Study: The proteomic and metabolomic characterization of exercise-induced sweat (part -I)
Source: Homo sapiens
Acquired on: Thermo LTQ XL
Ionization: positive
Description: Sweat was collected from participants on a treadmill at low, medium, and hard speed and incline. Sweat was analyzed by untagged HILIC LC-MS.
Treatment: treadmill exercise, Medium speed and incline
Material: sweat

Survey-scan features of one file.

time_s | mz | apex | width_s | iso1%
598 | 86.096 | 1.6e5 | 10 | -
599 | 87.091 | 1.9e5 | 4 | -
600 | 72.081 | 1.6e5 | 3 | -
600 | 73.076 | 1.6e5 | 3 | -
603 | 72.081 | 1.8e5 | 1 | -
605 | 186.859 | 2.2e5 | 2 | -
606 | 73.076 | 1.5e5 | 2 | -
609 | 86.096 | 1.8e5 | 2 | -
611 | 186.866 | 2.2e5 | 2 | -
611 | 75.100 | 1.5e5 | 4 | -
611 | 87.091 | 1.6e5 | 3 | -
616 | 75.100 | 1.5e5 | 5 | -
622 | 87.091 | 1.8e5 | 1 | -
623 | 86.096 | 1.6e5 | 3 | -
623 | 186.868 | 2.8e5 | 2 | -
625 | 186.878 | 2.0e5 | 1 | -
629 | 87.091 | 1.4e5 | 3 | -
629 | 186.867 | 2.1e5 | 2 | -
629 | 195.120 | 2.1e5 | 2 | -
629 | 171.149 | 1.9e5 | 2 | -
632 | 76.039 | 2.3e5 | 8 | -
632 | 116.070 | 5.0e5 | 6 | -
632 | 166.086 | 2.5e5 | 3 | -
632 | 186.883 | 2.4e5 | 2 | -
633 | 86.096 | 2.1e5 | 7 | -
633 | 75.099 | 1.4e5 | 1 | -
634 | 150.058 | 2.0e5 | 3 | -
634 | 171.148 | 1.5e5 | 1 | -
635 | 83.060 | 1.6e5 | 2 | -
636 | 74.060 | 2.8e5 | 7 | -
636 | 186.888 | 2.5e5 | 3 | -
637 | 186.897 | 1.6e5 | 1 | -
638 | 90.091 | 1.5e5 | 2 | -
641 | 166.086 | 1.9e5 | 3 | -
641 | 115.086 | 4.1e5 | 1 | -
643 | 86.096 | 2.7e5 | 7 | -
643 | 90.526 | 2.2e5 | 2 | -
643 | 102.034 | 2.4e5 | 4 | -
643 | 185.023 | 2.1e5 | 4 | -
643 | 171.991 | 3.0e5 | 8 | -
644 | 167.012 | 7.8e6 | 14 | 6
644 | 171.005 | 1.5e5 | 1 | -
644 | 186.883 | 2.1e5 | 2 | -
644 | 125.986 | 2.9e6 | 13 | -
644 | 213.018 | 5.2e5 | 10 | -
645 | 72.081 | 1.7e5 | 1 | -
645 | 255.944 | 5.4e5 | 9 | -
646 | 84.959 | 2.3e5 | 8 | -
647 | 193.974 | 1.5e5 | 1 | -
649 | 186.854 | 2.3e5 | 2 | -
653 | 74.060 | 2.9e5 | 5 | -
654 | 195.123 | 2.0e5 | 3 | -
654 | 86.096 | 1.7e5 | 5 | -
655 | 83.060 | 2.4e5 | 1 | -
655 | 61.039 | 5.6e5 | 2 | -
656 | 186.880 | 2.1e5 | 1 | -
657 | 115.086 | 4.3e5 | 2 | -
659 | 83.060 | 1.5e5 | 3 | -
659 | 168.016 | 1.7e5 | 2 | -
659 | 94.062 | 1.7e5 | 5 | -
662 | 186.888 | 2.5e5 | 2 | -
663 | 195.123 | 2.2e5 | 4 | -
664 | 83.060 | 2.0e5 | 3 | -
665 | 186.871 | 2.2e5 | 1 | -
666 | 115.086 | 3.0e5 | 1 | -
667 | 186.881 | 1.9e5 | 1 | -
667 | 171.148 | 1.9e5 | 3 | -
667 | 72.080 | 1.7e5 | 1 | -
668 | 195.122 | 1.6e5 | 1 | -
668 | 186.868 | 2.4e5 | 2 | -
669 | 115.086 | 2.7e5 | 2 | -
669 | 94.062 | 1.8e5 | 2 | -
670 | 186.877 | 2.1e5 | 2 | -
670 | 83.060 | 2.0e5 | 1 | -
671 | 74.060 | 2.6e5 | 9 | -
673 | 74.060 | 2.7e5 | 3 | -
674 | 72.081 | 1.8e5 | 2 | -
675 | 195.122 | 2.6e5 | 6 | -
676 | 115.086 | 4.8e5 | 2 | -
676 | 61.039 | 6.0e5 | 6 | -
676 | 94.062 | 2.2e5 | 5 | -
678 | 74.060 | 2.5e5 | 3 | -
679 | 195.122 | 2.2e5 | 1 | -
680 | 74.060 | 1.8e5 | 2 | -
682 | 115.086 | 3.1e5 | 5 | -
682 | 72.080 | 2.1e5 | 3 | -
682 | 73.076 | 1.8e5 | 3 | -
683 | 83.060 | 2.0e5 | 3 | -
684 | 74.060 | 2.0e5 | 2 | -
686 | 122.085 | 2.3e5 | 2 | -
686 | 115.086 | 2.1e5 | 3 | -
686 | 72.081 | 2.3e5 | 8 | -
688 | 115.086 | 2.6e5 | 2 | -
688 | 124.100 | 7.2e5 | 7 | -
688 | 118.086 | 1.4e6 | 27 | -
688 | 139.119 | 1.4e6 | 8 | -
688 | 122.085 | 2.2e5 | 6 | -
688 | 86.096 | 3.1e5 | 14 | -
688 | 74.060 | 2.1e5 | 3 | -
689 | 83.060 | 2.2e5 | 6 | -
689 | 195.122 | 2.0e5 | 5 | -
689 | 166.087 | 2.0e5 | 2 | -
691 | 186.882 | 2.5e5 | 2 | -
692 | 125.986 | 1.9e5 | 1 | -
693 | 73.076 | 1.6e5 | 2 | -
695 | 83.060 | 1.6e5 | 1 | -
695 | 115.086 | 1.8e5 | 2 | -
696 | 74.060 | 2.8e5 | 8 | -
696 | 83.060 | 2.6e5 | 4 | -
697 | 60.057 | 5.4e5 | 99 | -
697 | 115.086 | 3.0e5 | 2 | -
698 | 61.039 | 3.5e5 | 3 | -
698 | 86.096 | 1.7e5 | 1 | -
700 | 74.060 | 1.8e5 | 2 | -
700 | 195.122 | 2.1e5 | 2 | -
701 | 122.085 | 2.6e5 | 4 | -
702 | 86.096 | 2.9e5 | 8 | -
702 | 74.060 | 1.9e5 | 3 | -
704 | 72.080 | 2.1e5 | 7 | -
704 | 186.876 | 2.8e5 | 2 | -
707 | 166.086 | 1.6e5 | 1 | -
708 | 83.060 | 2.6e5 | 10 | -
709 | 166.087 | 1.9e5 | 4 | -
709 | 86.096 | 3.2e5 | 2 | -
711 | 72.081 | 1.9e5 | 1 | -
711 | 186.878 | 2.9e5 | 2 | -
712 | 74.060 | 2.5e5 | 5 | -
713 | 72.081 | 1.8e5 | 1 | -
714 | 94.062 | 5.2e5 | 6 | -
714 | 176.114 | 1.5e5 | 1 | -
714 | 186.867 | 2.9e5 | 3 | -
714 | 83.060 | 2.8e5 | 2 | -
715 | 91.051 | 1.9e5 | 2 | -
717 | 90.055 | 2.7e6 | 26 | -
717 | 72.080 | 1.8e5 | 2 | -
718 | 76.039 | 8.6e5 | 16 | -
718 | 166.086 | 2.5e5 | 5 | -
720 | 122.084 | 5.2e5 | 11 | -
720 | 74.060 | 2.5e5 | 10 | -
723 | 83.060 | 2.2e5 | 8 | -
723 | 195.122 | 1.7e5 | 1 | -
723 | 70.065 | 1.8e5 | 2 | -
727 | 70.065 | 1.9e5 | 2 | -
727 | 195.122 | 1.9e5 | 2 | -
727 | 120.065 | 1.8e5 | 2 | -
729 | 124.100 | 2.7e5 | 6 | -
731 | 166.086 | 5.1e5 | 6 | -
731 | 86.096 | 3.5e5 | 11 | -
732 | 132.102 | 1.9e6 | 16 | -
732 | 150.058 | 3.1e5 | 10 | -
732 | 186.873 | 2.2e5 | 2 | -
733 | 116.070 | 1.3e6 | 18 | -
733 | 195.122 | 1.9e5 | 2 | -
733 | 120.065 | 2.2e5 | 6 | -
734 | 186.876 | 2.6e5 | 1 | -
735 | 73.076 | 1.6e5 | 1 | -
737 | 70.065 | 2.3e5 | 13 | -
738 | 124.100 | 1.7e5 | 3 | -
738 | 73.076 | 2.1e5 | 2 | -
742 | 186.869 | 2.6e5 | 3 | -
744 | 87.092 | 1.7e5 | 3 | -
745 | 73.076 | 1.8e5 | 1 | -
745 | 72.081 | 1.4e5 | 2 | -
749 | 166.086 | 1.7e5 | 3 | -
749 | 70.065 | 1.5e5 | 1 | -
752 | 87.092 | 1.4e5 | 4 | -
753 | 186.874 | 1.9e5 | 2 | -
754 | 70.065 | 2.3e5 | 2 | -
754 | 75.100 | 2.2e5 | 1 | -
754 | 86.096 | 2.1e5 | 9 | -
755 | 72.080 | 1.6e5 | 2 | -
755 | 87.091 | 1.5e5 | 3 | -
760 | 166.085 | 1.4e5 | 1 | -
760 | 76.039 | 2.3e5 | 8 | -
760 | 75.100 | 1.8e5 | 6 | -
761 | 87.092 | 1.8e5 | 3 | -
762 | 79.989 | 1.8e5 | 1 | -
762 | 70.065 | 1.6e5 | 3 | -
763 | 186.883 | 2.1e5 | 2 | -
763 | 72.080 | 1.6e5 | 2 | -
763 | 86.096 | 2.1e5 | 6 | -
763 | 79.989 | 1.6e5 | 4 | -
764 | 74.060 | 3.1e5 | 42 | -
765 | 195.122 | 2.8e5 | 41 | -
765 | 124.087 | 1.4e5 | 1 | -
767 | 72.080 | 1.4e5 | 2 | -
768 | 139.119 | 2.0e5 | 6 | -
769 | 75.100 | 1.9e5 | 2 | -
770 | 76.039 | 1.6e5 | 6 | -
770 | 102.127 | 1.6e5 | 1 | -
771 | 90.091 | 1.5e5 | 3 | -
772 | 70.065 | 1.4e5 | 2 | -
773 | 139.119 | 1.5e5 | 2 | -
774 | 90.091 | 2.1e5 | 8 | -
774 | 86.096 | 2.2e5 | 2 | -
774 | 186.881 | 2.0e5 | 1 | -
777 | 76.039 | 1.7e5 | 3 | -
777 | 124.086 | 1.5e5 | 1 | -
777 | 87.091 | 1.8e5 | 8 | -
778 | 75.100 | 1.5e5 | 7 | -
778 | 122.084 | 2.1e5 | 9 | -
779 | 139.119 | 1.6e5 | 4 | -
780 | 86.096 | 1.8e5 | 3 | -
784 | 124.086 | 1.7e5 | 6 | -
784 | 86.096 | 1.4e5 | 3 | -
784 | 139.118 | 1.4e5 | 1 | -
785 | 90.091 | 1.8e5 | 2 | -
786 | 79.989 | 1.6e5 | 1 | -
786 | 76.039 | 1.5e5 | 8 | -
787 | 139.118 | 1.6e5 | 3 | -
788 | 86.096 | 1.8e5 | 5 | -
788 | 122.084 | 1.4e5 | 1 | -
789 | 76.039 | 1.4e5 | 6 | -
790 | 124.086 | 2.2e5 | 3 | -
790 | 87.091 | 1.7e5 | 1 | -
791 | 72.081 | 1.4e5 | 2 | -
793 | 186.883 | 1.8e5 | 1 | -
795 | 86.096 | 1.9e5 | 2 | -
795 | 75.099 | 1.7e5 | 16 | -
796 | 79.989 | 2.0e5 | 1 | -
797 | 139.118 | 1.7e5 | 2 | -
798 | 124.087 | 1.9e5 | 16 | -
798 | 75.100 | 1.9e5 | 5 | -
801 | 186.890 | 1.6e5 | 2 | -
804 | 90.091 | 1.4e5 | 2 | -
804 | 86.096 | 1.5e5 | 7 | -
807 | 186.885 | 1.7e5 | 2 | -
807 | 79.989 | 2.0e5 | 11 | -
808 | 105.042 | 1.7e5 | 1 | -
809 | 186.894 | 1.5e5 | 2 | -
810 | 186.862 | 2.2e5 | 2 | -
811 | 75.100 | 1.7e5 | 18 | -
811 | 90.091 | 1.5e5 | 2 | -
814 | 90.091 | 1.5e5 | 2 | -
814 | 87.091 | 1.5e5 | 5 | -
815 | 186.869 | 2.0e5 | 2 | -
816 | 90.091 | 1.4e5 | 2 | -
817 | 186.874 | 1.9e5 | 1 | -
817 | 79.989 | 1.7e5 | 2 | -
819 | 87.091 | 1.4e5 | 1 | -
821 | 90.091 | 1.4e5 | 8 | -
822 | 87.091 | 1.5e5 | 2 | -
825 | 186.861 | 1.6e5 | 1 | -
825 | 79.989 | 1.4e5 | 6 | -
825 | 124.086 | 2.0e5 | 27 | -
827 | 186.868 | 1.7e5 | 2 | -
827 | 122.084 | 1.4e5 | 3 | -
828 | 75.100 | 1.8e5 | 13 | -
833 | 74.060 | 2.7e5 | 11 | -
836 | 72.081 | 1.4e5 | 2 | -
838 | 186.876 | 1.9e5 | 2 | -
840 | 186.880 | 1.5e5 | 1 | -
841 | 75.100 | 1.5e5 | 3 | -
846 | 79.989 | 2.5e5 | 3 | -
846 | 186.881 | 1.8e5 | 1 | -
848 | 186.857 | 1.7e5 | 1 | -
852 | 186.882 | 1.7e5 | 2 | -
854 | 186.870 | 1.6e5 | 2 | -
854 | 73.076 | 1.4e5 | 3 | -
857 | 186.883 | 1.5e5 | 3 | -
860 | 186.875 | 2.1e5 | 1 | -
863 | 195.122 | 1.6e5 | 11 | -
864 | 186.878 | 1.7e5 | 2 | -
866 | 83.060 | 1.6e5 | 3 | -
868 | 75.100 | 1.6e5 | 1 | -
869 | 186.879 | 1.6e5 | 3 | -
870 | 83.060 | 2.0e5 | 2 | -
871 | 186.884 | 1.4e5 | 1 | -
873 | 186.871 | 1.4e5 | 1 | -
873 | 195.122 | 1.9e5 | 12 | -
875 | 186.870 | 1.5e5 | 1 | -
877 | 186.886 | 1.4e5 | 1 | -
879 | 105.042 | 1.8e5 | 10 | -
883 | 75.100 | 1.5e5 | 4 | -
887 | 83.060 | 1.6e5 | 2 | -
889 | 105.042 | 1.8e5 | 5 | -
890 | 217.103 | 1.4e5 | 1 | -
890 | 86.096 | 1.5e5 | 5 | -
891 | 186.869 | 1.5e5 | 2 | -
894 | 217.103 | 1.8e5 | 3 | -
895 | 186.877 | 1.4e5 | 2 | -
897 | 186.881 | 1.4e5 | 1 | -
898 | 86.096 | 1.7e5 | 12 | -
902 | 124.087 | 1.9e5 | 9 | -
904 | 217.105 | 2.0e5 | 2 | -
909 | 195.122 | 1.7e5 | 7 | -
913 | 217.105 | 1.5e5 | 5 | -
914 | 195.123 | 1.6e5 | 12 | -
914 | 124.087 | 1.6e5 | 15 | -
919 | 217.104 | 1.4e5 | 3 | -
919 | 74.060 | 1.6e5 | 18 | -
919 | 186.876 | 1.6e5 | 4 | -
921 | 83.060 | 1.4e5 | 1 | -
925 | 217.104 | 1.4e5 | 1 | -
927 | 186.873 | 1.4e5 | 1 | -
929 | 217.105 | 1.8e5 | 2 | -
930 | 124.087 | 1.8e5 | 7 | -
933 | 195.122 | 1.5e5 | 14 | -
936 | 186.872 | 1.5e5 | 2 | -
937 | 124.087 | 1.5e5 | 5 | -
937 | 217.105 | 1.5e5 | 1 | -
941 | 83.060 | 1.4e5 | 2 | -
942 | 195.123 | 1.7e5 | 2 | -
945 | 124.087 | 1.8e5 | 8 | -
946 | 74.060 | 1.4e5 | 11 | -
948 | 186.864 | 1.6e5 | 2 | -
951 | 74.060 | 1.4e5 | 3 | -
951 | 217.105 | 1.4e5 | 1 | -
951 | 195.123 | 1.4e5 | 16 | -
956 | 186.872 | 1.5e5 | 1 | -
956 | 83.060 | 1.5e5 | 3 | -
958 | 186.877 | 1.4e5 | 1 | -
960 | 74.060 | 1.6e5 | 9 | -
962 | 217.105 | 1.5e5 | 2 | -
966 | 195.123 | 1.4e5 | 2 | -
967 | 116.070 | 2.1e5 | 12 | -
968 | 217.104 | 1.7e5 | 4 | -
974 | 124.087 | 1.6e5 | 17 | -
977 | 195.122 | 1.4e5 | 4 | -
979 | 116.070 | 2.0e5 | 32 | -
987 | 186.883 | 1.6e5 | 2 | -
997 | 124.087 | 1.4e5 | 3 | -
998 | 74.060 | 1.5e5 | 5 | -
1007 | 195.122 | 1.5e5 | 3 | -
1008 | 186.889 | 1.4e5 | 2 | -
1010 | 124.086 | 1.5e5 | 2 | -
1012 | 124.086 | 1.6e5 | 3 | -
1013 | 186.877 | 1.8e5 | 2 | -
1015 | 195.122 | 1.4e5 | 1 | -
1024 | 195.122 | 1.6e5 | 1 | -
1025 | 217.105 | 1.9e5 | 1 | -
1035 | 124.087 | 1.5e5 | 5 | -
1041 | 186.872 | 1.6e5 | 2 | -
1041 | 124.086 | 1.5e5 | 3 | -
1044 | 87.091 | 1.6e5 | 4 | -
1055 | 124.087 | 1.4e5 | 4 | -
1060 | 124.087 | 1.4e5 | 3 | -
1068 | 87.091 | 1.4e5 | 3 | -
1075 | 74.060 | 1.6e5 | 18 | -
1076 | 124.086 | 1.6e5 | 3 | -
1082 | 186.867 | 1.5e5 | 2 | -
1083 | 86.096 | 1.4e5 | 4 | -
1084 | 124.087 | 1.4e5 | 5 | -
1086 | 186.880 | 1.7e5 | 3 | -
1092 | 186.861 | 1.4e5 | 2 | -
1096 | 186.887 | 1.4e5 | 1 | -
1096 | 74.060 | 1.6e5 | 7 | -
1119 | 186.870 | 1.7e5 | 2 | -
1122 | 124.086 | 1.6e5 | 8 | -
1127 | 74.060 | 1.7e5 | 16 | -
1132 | 87.091 | 1.5e5 | 2 | -
1135 | 195.123 | 1.5e5 | 3 | -
1143 | 116.070 | 2.2e5 | 3 | -
1150 | 186.867 | 1.4e5 | 1 | -
1151 | 74.060 | 1.4e5 | 18 | -
1157 | 186.880 | 1.4e5 | 3 | -
1158 | 124.087 | 1.6e5 | 4 | -
1168 | 186.870 | 1.4e5 | 2 | -
1171 | 74.060 | 1.6e5 | 6 | -
1173 | 90.055 | 1.5e5 | 14 | -
1174 | 195.123 | 1.5e5 | 4 | -
1176 | 186.877 | 1.8e5 | 4 | -
1179 | 90.055 | 1.7e5 | 30 | -
1180 | 124.087 | 1.4e5 | 3 | -
1190 | 74.060 | 1.6e5 | 4 | -
1191 | 124.086 | 1.6e5 | 8 | -
1193 | 87.091 | 1.5e5 | 7 | -
1198 | 124.086 | 1.6e5 | 7 | -
1207 | 90.055 | 1.6e5 | 5 | -
1209 | 186.871 | 1.4e5 | 2 | -
1210 | 186.862 | 1.6e5 | 3 | -
1223 | 86.096 | 1.5e5 | 3 | -
1224 | 116.070 | 2.0e5 | 24 | -
1226 | 186.866 | 1.4e5 | 2 | -
1231 | 90.055 | 1.5e5 | 11 | -
1231 | 186.879 | 1.6e5 | 1 | -
1234 | 186.873 | 1.5e5 | 2 | -
1235 | 90.055 | 1.5e5 | 2 | -
1237 | 186.876 | 1.7e5 | 2 | -
1242 | 74.060 | 1.4e5 | 5 | -
1243 | 186.868 | 1.5e5 | 2 | -
1245 | 124.087 | 1.4e5 | 6 | -
1250 | 186.870 | 1.6e5 | 2 | -
1258 | 87.092 | 1.4e5 | 4 | -
1265 | 74.060 | 1.4e5 | 1 | -
1265 | 86.096 | 1.5e5 | 3 | -
1265 | 90.055 | 1.7e5 | 13 | -
1266 | 186.871 | 1.4e5 | 2 | -
1269 | 74.060 | 1.5e5 | 7 | -
1270 | 186.875 | 1.5e5 | 3 | -
1272 | 124.086 | 1.5e5 | 6 | -
1272 | 186.878 | 1.4e5 | 1 | -
1276 | 124.086 | 1.4e5 | 3 | -
1277 | 73.076 | 1.5e5 | 4 | -
1277 | 186.864 | 1.5e5 | 4 | -
1280 | 90.055 | 1.6e5 | 10 | -
1285 | 186.871 | 1.6e5 | 1 | -
1289 | 186.878 | 1.6e5 | 2 | -
1289 | 124.086 | 1.6e5 | 6 | -
